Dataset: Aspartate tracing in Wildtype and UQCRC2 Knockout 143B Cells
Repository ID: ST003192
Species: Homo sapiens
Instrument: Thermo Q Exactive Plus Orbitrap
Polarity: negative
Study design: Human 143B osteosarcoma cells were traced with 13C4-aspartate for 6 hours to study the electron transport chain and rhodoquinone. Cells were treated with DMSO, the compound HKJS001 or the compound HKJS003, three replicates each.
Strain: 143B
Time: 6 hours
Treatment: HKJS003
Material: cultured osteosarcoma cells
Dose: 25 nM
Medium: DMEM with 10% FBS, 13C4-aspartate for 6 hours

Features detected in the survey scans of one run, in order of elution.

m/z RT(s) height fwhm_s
97.064 297 2.5e4 25
84.950 299 9.0e4 19
125.898 299 5.0e4 10
178.017 299 4.3e4 17
157.143 299 2.8e4 6
152.034 299 2.7e4 20
126.091 299 2.5e4 29
118.040 300 8.4e4 4
130.040 300 6.5e4 14
136.050 300 4.7e4 6
134.035 300 4.0e4 6
107.043 300 3.8e4 6
201.076 300 3.5e4 16
195.138 300 3.5e4 121
122.966 300 3.1e4 15
115.002 300 2.6e4 17
157.128 302 7.0e4 7
113.034 302 2.3e4 16
157.129 303 8.1e4 13
157.112 303 3.5e4 13
179.055 303 3.3e4 20
153.054 303 3.1e4 42
105.033 303 3.1e4 26
99.019 303 2.4e4 10
116.927 305 2.2e5 32
87.044 305 2.0e5 19
146.023 305 1.5e5 260
74.992 305 3.9e4 23
88.002 305 3.1e4 20
183.065 305 2.5e4 30
157.115 306 6.4e4 12
108.020 306 3.6e4 6
286.012 306 3.5e4 39
312.011 306 2.9e4 26
283.280 306 2.5e4 32
143.914 306 2.5e4 13
167.053 306 2.4e4 7
206.046 308 1.1e5 48
144.073 308 2.9e4 19
150.091 308 2.5e4 6
355.097 308 6.3e4 45
130.039 309 3.3e4 7
198.953 309 3.2e4 28
150.055 309 2.8e4 15
204.912 309 2.5e4 17
113.096 309 2.5e4 13
140.034 309 2.4e4 17
105.044 311 4.7e4 7
136.050 311 4.3e4 6
82.040 311 3.6e4 16
133.051 311 3.2e4 7
124.050 311 3.1e4 12
214.188 311 3.0e4 33
191.107 311 2.5e4 22
258.920 311 3.1e4 35
87.044 312 2.0e5 25
132.055 312 1.9e5 10
121.051 312 7.0e4 10
125.899 312 4.8e4 6
150.066 312 4.2e4 9
238.869 312 3.5e4 48
199.071 312 3.3e4 16
107.024 312 3.0e4 6
156.110 312 2.5e4 20
199.037 313 6.4e4 13
222.043 313 5.5e4 16
108.020 313 3.8e4 7
114.935 315 4.9e4 9
170.100 315 3.6e4 52
134.864 315 2.7e4 22
143.914 315 2.5e4 9
157.129 316 6.3e4 6
91.039 316 4.0e4 32
99.080 316 2.9e4 36
258.109 317 3.0e4 15
341.174 318 1.3e5 22
317.101 318 7.4e4 17
201.087 318 5.0e4 15
304.052 318 5.0e4 19
319.130 318 3.9e4 12
127.896 318 3.0e4 10
207.138 318 2.7e4 10
276.044 318 2.4e4 13
172.957 319 2.0e5 33
89.020 319 1.1e5 6
157.116 319 7.6e4 10
226.083 319 5.5e4 12
240.870 319 5.3e4 49
170.078 319 4.7e4 12
125.898 319 4.4e4 6
108.044 319 4.0e4 61
100.039 319 3.4e4 13
237.870 319 3.3e4 45
188.045 319 3.2e4 12
192.997 319 2.8e4 12
246.057 319 2.7e4 25
115.002 319 2.7e4 16
283.247 319 2.6e4 90
232.924 319 2.5e4 26
283.164 320 1.6e5 17
131.083 321 4.7e4 33
165.054 321 3.0e4 10
179.070 321 2.6e4 32
186.157 321 2.4e4 6
116.927 322 2.2e5 43
130.094 322 1.6e5 42
146.045 322 1.1e5 17
215.064 322 7.7e4 25
186.044 322 7.1e4 13
188.077 322 4.3e4 30
187.060 322 3.6e4 35
184.097 322 3.5e4 28
172.061 322 3.3e4 17
139.111 322 2.7e4 10
381.155 322 2.6e4 28
381.202 322 2.5e4 30
201.149 322 2.5e4 6
173.956 322 2.3e4 14
110.023 324 5.1e4 190
111.007 324 4.0e4 91
108.020 324 3.4e4 7
124.050 324 3.4e4 12
189.077 324 3.2e4 14
179.055 324 3.2e4 13
113.034 324 2.9e4 13
204.017 324 2.7e4 14
152.107 324 2.7e4 6
310.129 324 2.6e4 51
288.986 324 2.6e4 13
154.946 325 1.1e5 36
194.905 325 1.1e5 52
270.975 325 6.8e4 16
229.082 325 4.3e4 17
109.028 325 3.6e4 62
234.872 325 3.4e4 46
99.924 325 3.4e4 35
152.070 325 3.4e4 28
330.130 325 3.3e4 23
112.998 325 2.9e4 13
228.070 325 2.6e4 16
377.142 326 7.9e4 54
125.899 328 6.2e4 14
74.992 328 3.6e4 28
82.040 328 3.5e4 25
157.112 328 2.6e4 6
219.077 328 2.5e4 10
197.081 328 2.4e4 16
139.006 329 7.7e4 29
157.129 329 7.2e4 14
81.044 329 4.2e4 45
79.956 329 2.7e4 16
133.086 329 2.6e4 9
157.186 329 2.3e4 35
107.035 331 2.0e5 22
120.055 331 8.0e4 20
148.050 331 6.1e4 20
134.035 331 5.3e4 16
118.040 331 5.0e4 16
105.044 331 4.9e4 14
117.927 331 3.8e4 45
186.077 331 3.6e4 14
201.076 331 3.5e4 28
143.914 331 3.0e4 12
107.043 331 2.9e4 16
94.992 331 2.8e4 6
186.120 331 2.5e4 10
166.060 331 2.5e4 14
235.039 331 6.7e4 14
239.064 331 2.9e4 12
148.042 332 8.1e4 6
128.027 332 3.9e4 10
159.029 332 3.3e4 6
105.033 332 3.2e4 9
127.050 332 3.0e4 9
93.000 332 2.8e4 30
184.061 332 2.7e4 25
239.871 332 2.6e4 35
166.086 332 2.5e4 6
144.073 334 3.3e4 17
152.001 334 3.2e4 16
236.870 334 2.5e4 44
281.111 334 4.9e4 9
130.081 335 5.3e4 7
163.061 335 5.0e4 22
136.050 335 4.6e4 14
107.024 335 3.1e4 13
165.054 335 2.8e4 13
130.058 335 2.7e4 12
87.044 337 1.9e5 22
190.009 337 6.8e4 29
172.097 337 2.7e4 9
198.112 337 2.6e4 13
130.081 338 6.1e4 4
125.899 338 5.1e4 9
368.107 338 4.5e4 14
156.110 338 3.0e4 7
339.060 338 2.8e4 13
317.078 338 9.9e4 25
128.028 340 9.4e4 16
157.128 340 6.9e4 14
